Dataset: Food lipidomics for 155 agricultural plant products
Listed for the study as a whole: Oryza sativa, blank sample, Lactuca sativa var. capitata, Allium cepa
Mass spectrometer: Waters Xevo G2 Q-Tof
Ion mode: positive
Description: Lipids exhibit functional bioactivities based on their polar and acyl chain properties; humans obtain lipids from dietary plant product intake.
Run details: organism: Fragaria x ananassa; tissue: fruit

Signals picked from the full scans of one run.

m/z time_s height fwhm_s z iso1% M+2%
898.802 567 2.3e2 9 - - -
960.886 568 8.9e2 8 1 53 -
1022.919 568 8.4e2 8 - - -
171.148 568 4.7e2 7 - - -
931.741 568 4.5e2 9 - - -
1018.911 568 4.5e2 7 - - -
878.813 568 3.9e2 3 - - -
301.219 568 2.6e2 10 - - -
1006.893 568 2.3e2 11 - - -
951.775 569 9.7e2 5 - - -
1021.898 569 8.0e2 7 - - -
1002.898 569 5.6e2 6 - - -
1032.903 569 5.5e2 5 - - -
1004.891 569 4.4e2 5 - - -
987.858 569 4.2e2 7 - - -
953.784 569 2.9e2 6 - - -
219.175 569 2.6e2 8 - - -
1060.949 570 7.8e2 13 1 87 39
988.893 570 4.1e2 5 - - -
169.139 570 3.8e2 7 - - -
427.377 570 3.2e2 3 - - -
111.090 570 2.5e2 13 - - -
1023.914 571 5.3e2 3 - - -
251.180 571 3.8e2 4 - - -
125.110 571 2.8e2 6 - - -
398.379 571 2.5e2 5 - - -
898.765 572 3.9e2 7 - - -
149.925 572 2.4e2 8 - - -
279.163 572 2.4e2 7 - - -
996.884 572 4.7e2 4 - - -
1002.915 572 2.6e2 15 - - -
183.147 573 6.6e2 4 - - -
974.867 573 5.1e2 6 - - -
982.888 573 4.9e2 2 - - -
155.115 573 3.9e2 9 - - -
1010.909 573 1.0e3 7 1 68 31
409.381 573 1.0e3 8 1 27 -
936.817 573 9.0e2 4 - - -
199.167 573 4.5e2 5 - - -
960.826 573 3.4e2 6 - - -
